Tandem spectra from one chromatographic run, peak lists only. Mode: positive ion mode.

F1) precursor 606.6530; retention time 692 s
  m/z (Th)     height
=====================
   111.118          1
   140.138          1
   150.135          1
   186.184          1
   267.274          7
   270.311          2
   282.273          1
   282.310          1
   284.330          4
   286.270          1
   296.335          4
   300.316          2
   323.328          3
   325.096          1
   325.363          1
   340.352          1
   340.387          6
   352.389          3
   353.399          2
   356.383          3
   370.376          2
   372.404          1
   437.492          1
   448.035          1
   524.554          1
   590.621          2
   603.396          1
   603.438          1
   603.556          1
   604.402          2
   604.635          6
   606.653        100

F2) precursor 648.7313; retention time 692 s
  m/z (Th)     height
=====================
   231.185          4
   283.316          3
   328.358          5
   336.356          4
   338.377          5
   354.371          6
   378.439          4
   382.401          4
   630.571          4
   645.591          5
   646.716         16
   648.732        100

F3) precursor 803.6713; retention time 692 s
  m/z (Th)     height
=====================
    95.047          4
   184.072          8
   260.059          3
   274.069          4
   326.227          3
   382.404          4
   495.261          6
   525.364          4
   803.666        100

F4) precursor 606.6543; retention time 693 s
  m/z (Th)     height
=====================
    95.084          1
   205.121          2
   210.212          1
   244.260          2
   267.264          2
   268.280          2
   282.327          2
   284.324          2
   285.332          1
   296.333          3
   300.299          1
   323.319          2
   324.344          3
   328.354          3
   336.367          2
   338.346          2
   352.396          4
   566.428          1
   590.650          2
   603.411          1
   604.654          3
   604.689          2
   606.654        100

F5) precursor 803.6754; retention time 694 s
  m/z (Th)     height
=====================
   123.118          5
   324.140          4
   453.233          3
   734.652          5
   761.688          3
   785.614          3
   801.549          5
   801.608          4
   803.669        100

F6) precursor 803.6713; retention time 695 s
  m/z (Th)     height
=====================
   146.979          4
   166.094          5
   238.116          4
   282.308          4
   365.160          4
   421.258          5
   522.404          5
   583.456          4
   713.526          4
   716.580          5
   734.667          7
   799.602          7
   803.673        100

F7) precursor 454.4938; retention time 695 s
  m/z (Th)     height
=====================
   164.076          6
   195.101          6
   200.226         11
   258.276          7
   282.323         14
   284.305          5
   284.333         15
   285.334          7
   300.331         14
   301.327          9
   324.366          6
   341.400          5
   363.799          5
   368.391          7
   452.519        100

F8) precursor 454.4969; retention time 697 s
  m/z (Th)     height
=====================
   114.126          5
   188.036          8
   198.217          7
   200.235          7
   216.228          5
   224.135          5
   255.283          7
   268.315          6
   282.312         12
   284.334         16
   297.328          6
   300.327          7
   301.330          7
   328.363         16
   329.357          6
   338.368         11
   341.392          5
   341.821          5
   350.372          5
   374.834          5
   451.513          6
   452.293          6
   452.519        100

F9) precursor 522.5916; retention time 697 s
  m/z (Th)     height
=====================
   110.101          2
   113.124          2
   213.097          2
   242.282          4
   267.268          3
   268.227          2
   268.291          4
   270.315          9
   271.322          2
   277.099          2
   282.316          2
   296.331          5
   312.365          2
   325.352          2
   326.328          2
   328.363          3
   356.381          2
   415.230          2
   506.571          2
   520.514          2
   520.581          9
   522.591        100

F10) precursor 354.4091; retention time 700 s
  m/z (Th)     height
=====================
   137.138          6
   181.081          6
   253.103          5
   256.266          5
   338.384         13
   354.411        100

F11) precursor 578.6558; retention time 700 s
  m/z (Th)     height
=====================
    97.100         14
   113.136         18
   124.041         19
   155.140         16
   184.205         14
   233.122         13
   239.236         20
   240.241         14
   268.307         22
   269.072         14
   270.310         14
   282.275         20
   295.319         13
   296.318         14
   298.341         19
   300.321        100
   305.136         16
   308.322         20
   323.327         19
   324.320         18
   324.363         32
   340.389         47
   342.332         17
   352.359         13
   352.389         23
   356.383         19
   408.470         14
   426.461         13
   443.344         18
   510.572         19
   562.610         21
   563.575         13
   576.632         46

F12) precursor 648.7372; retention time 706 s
  m/z (Th)     height
=====================
   152.139          5
   209.076          5
   226.087          4
   312.702          4
   336.299          4
   340.391          7
   356.375          8
   380.327          4
   646.721          6
   648.741        100

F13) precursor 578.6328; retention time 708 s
  m/z (Th)     height
=====================
    95.082         15
   225.126         15
   239.233         13
   240.245         22
   256.305         12
   267.266         13
   268.214         13
   268.267         11
   268.304         19
   270.318         20
   284.329         20
   296.324         15
   300.326        100
   301.324         11
   312.365         11
   324.359         17
   326.377         37
   328.370         13
   329.299         11
   338.387         20
   342.332         27
   352.401         22
   383.247         11
   395.077         12
   562.641         29
   576.539         11
   576.606         26
   576.652         52

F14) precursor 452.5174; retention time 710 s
  m/z (Th)     height
=====================
   170.015          3
   200.238          5
   282.317          4
   284.328          9
   300.324         20
   301.328          5
   327.390          3
   328.354         32
   338.376          9
   341.360          3
   410.465          4
   450.504         11
   452.516        100

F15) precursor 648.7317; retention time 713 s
  m/z (Th)     height
=====================
   107.047         36
   164.105         45
   310.332         39
   335.333         56
   340.401         49
   434.319         35
   646.730        100

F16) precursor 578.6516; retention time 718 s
  m/z (Th)     height
=====================
   110.105          3
   181.082          4
   191.178          3
   254.281          5
   267.263          9
   268.296          6
   270.317         10
   284.335         12
   295.289          3
   296.298          6
   296.337          8
   297.321          3
   300.295          7
   300.328         24
   302.329          4
   312.378          4
   323.326          8
   324.346          4
   325.366          3
   326.343          4
   342.332          5
   353.384          5
   356.414          4
   435.477          3
   451.977          3
   562.629          9
   575.410          3
   576.405          3
   576.511          3
   576.589          4
   576.645         13
   578.647        100

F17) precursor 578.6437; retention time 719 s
  m/z (Th)     height
=====================
    96.121         20
   145.088         19
   155.146         15
   197.062         16
   239.258         24
   243.211         14
   268.314         33
   270.304         28
   271.324         16
   282.311         37
   284.349         22
   296.363         31
   300.284         14
   300.333        100
   311.361         26
   324.373         16
   326.371         17
   328.386         15
   334.292         14
   352.411         16
   426.481         19
   454.538         14
   467.490         14
   531.377         17
   543.359         15
   562.634         28
   563.657         19
   574.934         15
   576.422         18
   576.622         35
   576.675         55

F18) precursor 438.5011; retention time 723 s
  m/z (Th)     height
=====================
   163.031          7
   184.202          6
   186.224          6
   197.077          5
   197.124          5
   202.216          9
   284.299          7
   284.344          8
   285.339         11
   340.393          7
   436.483         19
   438.504        100

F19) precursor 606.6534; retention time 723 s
  m/z (Th)     height
=====================
    95.088          5
   127.111          3
   211.210          3
   234.239          4
   264.267          4
   267.267          9
   268.240          4
   271.308          5
   272.289          3
   280.311          3
   282.288          3
   282.317          7
   284.188          3
   284.340          6
   286.290          3
   296.297          6
   297.323          6
   299.313          2
   299.342          2
   300.331          9
   310.343          3
   313.286          2
   323.332          5
   324.361          2
   326.314          3
   340.327          3
   340.362          3
   352.384          8
   356.407          3
   357.392          2
   462.282          3
   583.864          3
   590.624          3
   590.657          6
   604.653          5
   606.656        100

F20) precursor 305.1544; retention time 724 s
  m/z (Th)     height
=====================
   166.069          6
   187.086          5
   269.155          6
   280.900          9
   303.148          9
   305.155        100

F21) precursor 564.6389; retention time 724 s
  m/z (Th)     height
=====================
   256.290         56
   256.310         52
   282.272         60
   284.301         62
   284.322         77
   284.346         79
   285.320         42
   310.316         41
   312.360         60
   328.372         39
   340.370         44
   562.578         56
   562.619        100

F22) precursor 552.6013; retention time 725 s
  m/z (Th)     height
=====================
   267.259         20
   267.298          6
   268.265         10
   268.303          4
   270.298          3
   272.279          4
   282.311          9
   284.322          8
   296.316         27
   297.318          8
   297.357          5
   298.281          4
   298.322          7
   299.293          5
   300.311         10
   338.367          4
   356.381         37
   357.369          9
   383.249          3
   534.542          4
   534.619          4
   535.562          3
   535.621          4
   549.635          3
   550.384          4
   550.602        100

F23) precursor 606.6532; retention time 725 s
  m/z (Th)     height
=====================
    95.080          2
   114.132          2
   142.950          2
   263.054          2
   267.269          4
   268.290          2
   270.314          5
   282.312          2
   284.320          5
   289.227          2
   294.307          4
   295.319          2
   296.324         10
   297.336          4
   300.331          2
   305.313          2
   323.331          3
   338.374          3
   340.399          2
   341.372          2
   352.320          2
   352.385          8
   356.380          3
   366.402          2
   370.450          2
   371.395          2
   378.304          2
   412.439          2
   531.420          2
   549.259          2
   590.634          4
   591.665          2
   592.665          2
   604.658          8
   604.757          2
   606.649        100

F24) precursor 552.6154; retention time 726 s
  m/z (Th)     height
=====================
   109.098          4
   267.262          9
   268.268          4
   272.280          6
   284.337          3
   296.332         40
   297.322         10
   298.318          5
   299.313          5
   300.285          3
   300.327          8
   338.379          4
   356.386         28
   357.391          6
   534.591          9
   550.594        100
   550.802          4

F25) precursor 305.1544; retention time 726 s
  m/z (Th)     height
=====================
   162.065          2
   179.072          3
   207.073          2
   212.234          3
   227.057          2
   233.118          2
   257.083          2
   305.157        100

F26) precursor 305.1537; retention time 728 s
  m/z (Th)     height
=====================
   123.046         59
   137.048         97
   156.034         51
   162.078         68
   178.047         67
   186.050         68
   188.090         65
   190.147         76
   193.089         48
   303.140        100

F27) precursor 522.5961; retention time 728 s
  m/z (Th)     height
=====================
    96.082          1
   110.103          1
   132.022          1
   207.116          1
   239.228          3
   241.243          1
   267.272          3
   268.301          9
   269.303          2
   270.309         13
   284.319          1
   296.323          8
   298.306          2
   328.356          5
   339.189          2
   356.389          2
   368.218          2
   370.381          1
   370.410          2
   390.915          1
   451.192          1
   463.318          1
   482.277          1
   495.836          2
   506.555          4
   507.538          1
   519.322          1
   519.590          1
   520.558          8
   522.590        100

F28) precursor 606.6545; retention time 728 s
  m/z (Th)     height
=====================
    97.100          3
   185.101          2
   267.226          2
   267.279          5
   282.314          2
   282.338          2
   284.336          3
   296.329          5
   297.331          2
   298.306          2
   314.287          2
   323.303          2
   323.333          7
   325.172          1
   334.210          2
   335.063          1
   340.396          3
   341.390          3
   352.395         10
   354.439          2
   432.187          2
   572.298          2
   590.668          6
   591.665          3
   603.407          2
   604.350          3
   604.401          2
   604.656          6
   606.660        100

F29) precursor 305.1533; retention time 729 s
  m/z (Th)     height
=====================
   109.075          5
   121.100          6
   123.113          5
   124.079          5
   127.041          7
   170.060          4
   180.037          5
   196.212          5
   205.856          4
   209.079          4
   212.231          7
   234.100          5
   248.119          5
   276.119          5
   303.147          6
   305.154        100

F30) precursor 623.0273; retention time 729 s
  m/z (Th)     height
=====================
   269.921          8
   289.938         10
   291.929         10
   300.309         18
   300.359          7
   301.330          7
   329.950          6
   331.944         20
   333.951          6
   351.949         10
   352.937          6
   353.964         10
   371.970          6
   373.946          6
   391.964          7
   393.956         16
   395.953          8
   413.964         13
   415.924          7
   415.963         18
   455.981         19
   457.967         11
   475.995         17
   476.071          6
   477.914         10
   477.978         30
   478.983          6
   539.913          6
   539.996        100
   540.979         12
   557.996         28
   558.020         26
   558.094         10
   604.639          6
   620.684         78
   620.794         25

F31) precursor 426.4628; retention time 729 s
  m/z (Th)     height
=====================
   156.183          4
   172.209          7
   235.013          3
   239.053          3
   270.319          4
   272.288         16
   299.069          3
   300.308         13
   301.327          3
   310.118          3
   338.365         17
   339.371          6
   340.378          7
   354.388          4
   356.325          6
   356.377         35
   357.118          4
   357.366          9
   370.437          4
   424.342          5
   424.392          5
   424.473        100

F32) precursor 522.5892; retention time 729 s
  m/z (Th)     height
=====================
   130.995          2
   141.145          2
   183.170          1
   207.066          2
   212.269          2
   239.216          3
   239.240          5
   241.025          2
   256.303          3
   267.259          7
   268.278          5
   270.304          7
   271.320          2
   282.304          2
   284.321          5
   287.960          1
   296.318          3
   296.352          2
   297.326          2
   310.337          2
   328.355          2
   329.369          1
   370.386          2
   381.195          2
   386.806          1
   439.827          3
   439.876          2
   440.839          2
   441.794          3
   443.811          2
   477.830          3
   495.820          6
   506.565          3
   519.558          2
   520.575          7
   522.590        100

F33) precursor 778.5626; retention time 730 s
  m/z (Th)     height
=====================
    95.083          7
   107.083          5
   109.101         17
   111.077          5
   123.113          5
   175.148          5
   177.125          6
   180.136         29
   184.070         63
   185.077         11
   186.068          5
   198.146          6
   207.999          6
   245.224         10
   263.235         10
   266.146          9
   267.267         14
   278.112         13
   296.115          7
   306.282          6
   334.146          7
   337.284          6
   341.299         27
   342.304          8
   352.146          9
   353.151          6
   495.399         34
   496.395          8
   507.408          5
   603.527        100
   604.527         39
   605.537          6
   618.411         10
   619.520         11
   620.525          8
   637.513          5

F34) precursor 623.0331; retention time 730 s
  m/z (Th)     height
=====================
   125.992          4
   204.974          5
   248.918          3
   269.935          5
   287.950          8
   289.937         10
   290.928          4
   292.917          4
   300.319          5
   329.955          4
   331.946         10
   333.948          3
   336.948          4
   351.960          4
   352.393          3
   352.945          5
   393.965         16
   395.971          5
   413.973         12
   415.972         13
   455.984         20
   457.998          4
   475.992         28
   476.998          5
   477.991         38
   478.984          6
   540.004        100
   541.008         14
   558.012         30
   559.014          7
   604.650          4
   620.615          4
   620.707         49
   623.031         78

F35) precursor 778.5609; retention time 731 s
  m/z (Th)     height
=====================
   123.118          4
   137.101          6
   166.124          4
   180.109          4
   180.139         13
   184.073        100
   185.076          5
   198.157          5
   207.997          4
   229.144          5
   245.221          4
   263.236         13
   267.267          9
   282.112          4
   296.125          5
   306.278          6
   310.314          4
   320.122          5
   334.139          6
   337.282          6
   341.307         18
   342.305          5
   352.156         15
   495.412         24
   496.414         10
   507.394          4
   509.411          5
   602.523          4
   603.538         81
   604.538         39
   605.525          4
   605.559          4
   618.430          6
   619.535          9
   637.564          5
   641.484          3

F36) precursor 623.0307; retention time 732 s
  m/z (Th)     height
=====================
   125.992          5
   216.924          5
   226.952          5
   245.939          4
   269.939          4
   287.948          6
   289.942          7
   290.922         11
   291.937          4
   292.929          5
   311.949          4
   329.962          7
   331.949         12
   333.947          7
   349.967          4
   351.962          8
   352.947          5
   353.960          4
   371.975          4
   373.956          7
   391.983          7
   393.969         32
   413.972         12
   415.968         17
   416.980          8
   455.986         21
   457.979          6
   475.991         17
   477.988         33
   478.991          5
   540.005         80
   541.004         11
   558.013         39
   559.012          5
   620.709         40
   623.029        100

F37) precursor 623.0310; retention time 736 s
  m/z (Th)     height
=====================
   125.990          4
   216.927          9
   226.951          7
   247.935          3
   267.941          3
   269.936          4
   289.940          9
   290.003          4
   291.936          5
   329.959          4
   331.950         17
   333.945          3
   334.930          4
   351.953          9
   352.940          6
   353.955          7
   371.966          4
   373.965          6
   393.970         30
   395.963          5
   413.978         18
   414.953          4
   415.971         18
   455.988         21
   457.975          5
   475.993         20
   477.989         42
   478.999          3
   540.007        100
   541.005         10
   558.015         32
   559.019          4
   602.016          4
   620.706         15
   623.035         97

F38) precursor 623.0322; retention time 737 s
  m/z (Th)     height
=====================
   125.992          4
   216.920          4
   226.949          7
   248.974          3
   269.938          4
   287.947          6
   289.943         10
   290.926          5
   291.939          3
   311.948          5
   329.956          4
   331.951         12
   333.949          7
   349.960          6
   351.958          8
   352.946          5
   353.953          8
   354.939          4
   391.972          4
   393.965         20
   413.975         11
   415.970         11
   416.968          4
   455.988         15
   457.979         11
   475.990         23
   477.988         32
   478.980          4
   494.003          3
   540.005        100
   541.006          8
   558.013         39
   559.015          3
   602.025          4
   620.698          7
   623.030         89

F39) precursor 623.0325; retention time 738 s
  m/z (Th)     height
=====================
   226.952          4
   245.939          4
   287.946          4
   289.942          5
   290.925          4
   291.935          3
   309.949          5
   329.957          5
   331.952         13
   349.960          4
   351.959          8
   393.970         18
   411.981          4
   413.976         12
   414.974          5
   415.977         10
   416.970          5
   455.985         16
   457.985          6
   475.994         21
   477.986         38
   540.005         99
   541.012          8
   558.018         26
   623.029        100

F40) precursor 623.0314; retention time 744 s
  m/z (Th)     height
=====================
   245.935          4
   269.938          4
   289.943          8
   290.928          5
   291.939          5
   311.946          4
   329.958          4
   331.952         15
   333.947          4
   351.959          9
   352.948          4
   353.955          5
   373.966          4
   393.970         26
   413.975         16
   415.972         17
   455.987         20
   457.983          7
   475.992         26
   477.991         36
   478.987          5
   540.006        100
   541.008         12
   558.018         34
   623.034         95

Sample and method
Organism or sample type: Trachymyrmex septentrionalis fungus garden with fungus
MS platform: maXis
Extract: dichloromethane-methanol 2:1
Material: fungus garden
Method: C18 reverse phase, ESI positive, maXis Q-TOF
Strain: JKS1884
Dataset: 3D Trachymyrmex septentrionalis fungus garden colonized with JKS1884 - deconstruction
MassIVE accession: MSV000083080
